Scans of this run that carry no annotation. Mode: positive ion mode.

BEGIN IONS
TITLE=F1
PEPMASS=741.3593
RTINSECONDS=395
184.070 37
186.078 74
600.489 33
600.516 100
END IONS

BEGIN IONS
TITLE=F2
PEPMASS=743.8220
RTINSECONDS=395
184.073 40
185.076 4
602.520 29
734.566 100
735.569 97
END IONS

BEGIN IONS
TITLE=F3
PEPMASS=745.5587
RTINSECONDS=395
184.073 40
551.503 4
573.485 9
604.525 7
697.476 14
734.562 100
735.568 8
736.573 10
737.575 8
END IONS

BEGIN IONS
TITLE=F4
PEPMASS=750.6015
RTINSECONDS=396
364.261 31
365.264 41
366.267 21
385.274 53
386.277 100
387.280 73
509.282 6
510.287 7
608.512 8
609.514 49
732.522 7
END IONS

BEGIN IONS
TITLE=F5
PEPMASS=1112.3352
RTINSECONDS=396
184.074 6
734.564 100
756.545 88
1112.331 30
END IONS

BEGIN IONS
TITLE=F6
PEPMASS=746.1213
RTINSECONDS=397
184.072 100
185.076 18
264.274 5
547.514 5
551.502 7
565.523 6
573.478 16
574.466 8
603.526 5
604.525 21
697.448 5
697.482 14
727.583 7
727.606 10
734.564 49
735.564 60
743.183 7
END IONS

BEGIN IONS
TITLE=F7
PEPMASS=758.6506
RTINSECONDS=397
184.073 100
185.077 12
723.492 5
734.565 32
756.547 36
END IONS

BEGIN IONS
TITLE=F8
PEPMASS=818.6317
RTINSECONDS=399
184.074 15
760.582 100
818.629 15
END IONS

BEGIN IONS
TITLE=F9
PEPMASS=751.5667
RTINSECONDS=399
609.518 10
610.523 100
END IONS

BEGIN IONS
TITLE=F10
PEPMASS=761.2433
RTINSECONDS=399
86.098 4
125.001 10
184.074 100
185.076 6
758.142 5
END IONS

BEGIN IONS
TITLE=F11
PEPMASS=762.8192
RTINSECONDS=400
125.000 8
184.073 100
185.076 56
186.078 33
760.140 14
END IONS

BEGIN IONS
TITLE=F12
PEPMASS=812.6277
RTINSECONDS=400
184.073 73
185.076 17
186.076 7
341.302 11
627.529 100
END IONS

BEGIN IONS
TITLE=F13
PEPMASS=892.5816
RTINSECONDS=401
184.073 11
751.559 21
834.593 100
892.573 21
END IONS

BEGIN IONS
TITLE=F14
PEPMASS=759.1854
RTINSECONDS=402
125.000 4
184.074 100
185.075 14
END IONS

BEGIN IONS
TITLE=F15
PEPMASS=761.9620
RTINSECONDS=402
125.000 9
184.073 100
185.076 35
759.141 10
END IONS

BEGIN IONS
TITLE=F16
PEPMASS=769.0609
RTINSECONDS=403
184.073 37
627.533 27
760.579 100
END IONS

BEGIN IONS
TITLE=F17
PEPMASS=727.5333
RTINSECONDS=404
123.113 1
133.101 1
267.288 1
280.272 1
361.269 6
362.276 17
363.277 16
364.280 8
365.261 8
366.265 7
367.269 4
484.285 1
486.278 2
487.278 1
551.499 2
584.508 3
585.510 6
586.522 24
709.503 1
727.528 100
END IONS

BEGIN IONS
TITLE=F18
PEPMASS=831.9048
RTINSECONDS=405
184.073 96
185.074 14
786.584 23
786.617 19
787.618 19
810.589 95
810.620 7
811.600 100
812.577 5
END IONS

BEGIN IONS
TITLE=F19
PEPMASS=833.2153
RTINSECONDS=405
146.982 17
184.073 100
749.497 19
749.530 5
773.514 34
787.584 15
797.487 49
808.579 85
808.622 20
809.570 56
END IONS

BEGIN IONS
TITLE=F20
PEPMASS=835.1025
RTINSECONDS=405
125.000 8
184.073 100
831.915 7
END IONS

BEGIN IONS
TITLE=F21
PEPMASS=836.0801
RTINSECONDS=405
125.000 8
184.073 100
185.076 29
832.916 6
END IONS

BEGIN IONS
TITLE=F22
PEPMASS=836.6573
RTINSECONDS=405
124.999 6
184.073 100
185.075 48
186.077 19
651.531 11
833.916 14
END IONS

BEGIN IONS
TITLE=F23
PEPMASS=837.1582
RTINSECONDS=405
184.073 100
185.075 24
186.077 9
END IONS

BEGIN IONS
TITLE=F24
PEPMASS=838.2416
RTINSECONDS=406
124.999 4
184.073 100
185.076 33
186.078 19
END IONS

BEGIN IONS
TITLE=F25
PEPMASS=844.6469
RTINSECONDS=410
184.073 13
786.595 100
844.646 17
END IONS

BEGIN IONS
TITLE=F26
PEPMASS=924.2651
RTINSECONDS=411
223.073 6
281.049 6
281.063 3
285.009 3
297.015 3
299.068 4
341.018 11
355.070 32
371.102 51
371.133 3
429.086 19
429.101 6
445.119 21
519.129 10
810.574 14
860.601 5
889.254 11
924.255 100
END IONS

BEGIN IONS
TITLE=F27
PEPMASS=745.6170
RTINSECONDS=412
184.074 33
603.533 5
604.533 67
745.613 100
END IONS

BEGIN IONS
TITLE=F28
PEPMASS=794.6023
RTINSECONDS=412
651.531 17
652.535 34
653.536 100
END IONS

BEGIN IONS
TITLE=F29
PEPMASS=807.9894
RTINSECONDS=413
184.073 23
651.534 11
652.534 100
653.537 27
748.581 10
749.583 99
786.590 4
787.598 12
END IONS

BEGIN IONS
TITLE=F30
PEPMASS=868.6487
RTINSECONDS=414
184.074 13
810.596 100
868.647 14
END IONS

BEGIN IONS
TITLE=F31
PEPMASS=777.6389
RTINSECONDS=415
184.073 68
185.076 10
186.077 7
361.273 14
362.276 16
364.257 6
365.262 4
387.285 10
388.289 10
390.275 5
413.302 10
414.304 13
416.289 11
417.293 8
636.539 40
718.570 9
719.570 100
END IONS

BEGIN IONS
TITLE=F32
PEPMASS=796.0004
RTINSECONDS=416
184.073 5
652.530 19
653.536 16
654.540 100
END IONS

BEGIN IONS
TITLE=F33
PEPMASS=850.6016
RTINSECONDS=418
184.072 62
185.077 12
603.527 10
651.530 100
665.543 4
768.566 6
790.503 5
792.553 78
END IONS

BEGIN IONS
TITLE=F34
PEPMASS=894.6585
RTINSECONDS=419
184.073 7
753.577 100
836.611 76
END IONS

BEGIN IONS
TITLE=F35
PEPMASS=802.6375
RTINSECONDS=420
184.074 16
744.586 100
END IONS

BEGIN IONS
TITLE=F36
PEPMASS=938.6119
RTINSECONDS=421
184.073 12
744.584 100
END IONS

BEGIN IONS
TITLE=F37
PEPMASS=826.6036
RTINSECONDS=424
184.073 5
341.305 3
627.531 55
766.576 2
768.550 44
826.599 100
END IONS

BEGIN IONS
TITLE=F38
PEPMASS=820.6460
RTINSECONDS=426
184.074 14
762.595 100
820.635 22
END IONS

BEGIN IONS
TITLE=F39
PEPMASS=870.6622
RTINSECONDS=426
184.074 15
729.563 6
762.584 11
812.613 100
870.661 10
END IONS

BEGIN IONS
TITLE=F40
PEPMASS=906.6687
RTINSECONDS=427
184.072 11
429.091 10
492.347 6
629.531 15
762.594 30
763.601 27
764.606 16
846.577 100
846.623 38
848.603 71
848.633 30
864.587 9
864.616 9
906.676 7
END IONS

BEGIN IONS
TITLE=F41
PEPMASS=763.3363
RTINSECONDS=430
125.001 4
184.074 100
185.076 5
END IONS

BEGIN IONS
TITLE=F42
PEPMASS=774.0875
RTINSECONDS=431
184.074 73
185.074 9
580.543 6
601.523 7
602.516 4
632.559 79
725.499 25
726.500 8
755.626 22
760.156 5
762.543 5
762.594 100
762.645 10
763.592 51
763.614 36
774.084 20
END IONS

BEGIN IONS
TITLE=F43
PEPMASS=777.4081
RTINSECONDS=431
294.315 6
307.299 5
385.273 100
386.277 83
392.291 53
393.295 32
508.282 6
509.284 6
635.538 11
636.540 37
759.544 7
END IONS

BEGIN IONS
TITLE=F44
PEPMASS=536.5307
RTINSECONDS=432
252.269 2
253.273 3
254.276 2
264.270 23
265.272 41
266.275 23
282.280 2
283.284 6
284.286 4
506.523 2
518.518 8
536.528 100
END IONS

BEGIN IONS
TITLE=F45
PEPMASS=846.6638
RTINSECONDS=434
184.075 12
788.610 100
846.664 12
END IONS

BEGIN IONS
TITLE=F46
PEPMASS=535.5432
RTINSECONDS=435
252.270 7
253.273 13
264.269 82
265.273 100
282.280 14
283.280 17
505.519 5
517.512 16
END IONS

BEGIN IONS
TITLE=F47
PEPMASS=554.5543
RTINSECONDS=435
253.272 6
264.269 29
265.273 46
266.275 23
283.281 7
506.522 4
518.520 8
534.526 4
535.525 12
536.528 100
END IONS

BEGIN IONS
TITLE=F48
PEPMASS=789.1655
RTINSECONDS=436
86.099 4
125.001 9
184.074 100
786.079 6
END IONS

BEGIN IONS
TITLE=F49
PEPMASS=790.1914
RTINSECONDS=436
125.001 6
184.074 100
185.077 23
787.076 4
END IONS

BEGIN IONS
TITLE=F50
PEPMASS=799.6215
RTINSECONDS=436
184.073 20
627.526 11
751.520 14
788.609 100
789.617 6
790.617 8
791.617 5
END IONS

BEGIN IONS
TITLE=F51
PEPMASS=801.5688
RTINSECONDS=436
164.012 11
184.073 43
507.357 8
627.535 12
628.536 20
629.529 10
638.558 16
660.531 33
660.571 12
741.497 16
752.535 8
753.510 26
754.522 16
758.513 100
788.604 39
788.642 14
789.610 59
789.636 26
790.601 35
790.628 39
791.624 47
798.961 8
END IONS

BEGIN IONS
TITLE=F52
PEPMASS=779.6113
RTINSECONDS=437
387.287 14
388.292 16
392.291 6
393.295 5
637.552 9
638.555 100
END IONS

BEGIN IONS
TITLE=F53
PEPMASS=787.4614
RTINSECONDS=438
184.074 100
185.078 21
784.195 5
785.114 4
785.564 6
785.641 5
END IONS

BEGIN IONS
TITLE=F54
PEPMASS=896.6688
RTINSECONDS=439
184.075 9
755.592 15
838.625 100
896.673 21
END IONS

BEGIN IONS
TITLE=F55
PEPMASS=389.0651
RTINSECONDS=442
116.969 33
134.979 6
195.036 100
371.053 16
389.062 6
END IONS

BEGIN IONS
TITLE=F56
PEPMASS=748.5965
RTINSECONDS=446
184.073 10
605.547 11
606.547 17
607.552 100
END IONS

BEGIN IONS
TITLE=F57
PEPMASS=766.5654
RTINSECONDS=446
184.076 3
341.298 2
361.274 18
375.284 5
378.277 8
389.304 20
392.289 1
406.306 11
572.528 2
581.525 4
606.544 5
607.547 9
625.511 7
625.538 2
625.555 16
651.521 8
748.562 4
766.567 100
END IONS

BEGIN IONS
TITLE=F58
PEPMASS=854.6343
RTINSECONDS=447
184.074 8
436.305 4
655.563 98
660.632 11
671.605 38
671.650 5
679.538 6
679.556 17
679.597 5
772.584 9
791.541 10
794.533 10
794.588 10
794.629 5
795.589 35
795.621 26
796.584 100
END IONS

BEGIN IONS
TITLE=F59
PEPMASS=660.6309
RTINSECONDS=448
129.058 5
270.228 5
293.236 4
294.225 10
295.234 5
308.291 15
311.238 8
312.237 12
313.272 71
314.276 100
315.278 49
385.275 7
386.275 18
387.278 15
625.501 30
643.519 40
END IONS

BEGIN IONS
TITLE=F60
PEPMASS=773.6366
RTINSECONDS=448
184.074 15
631.561 6
632.565 100
END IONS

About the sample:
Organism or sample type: Mus musculus
Method: positive ion mode
Health: diabetic
Genotype: db/db diabetic
Material: Retina
Data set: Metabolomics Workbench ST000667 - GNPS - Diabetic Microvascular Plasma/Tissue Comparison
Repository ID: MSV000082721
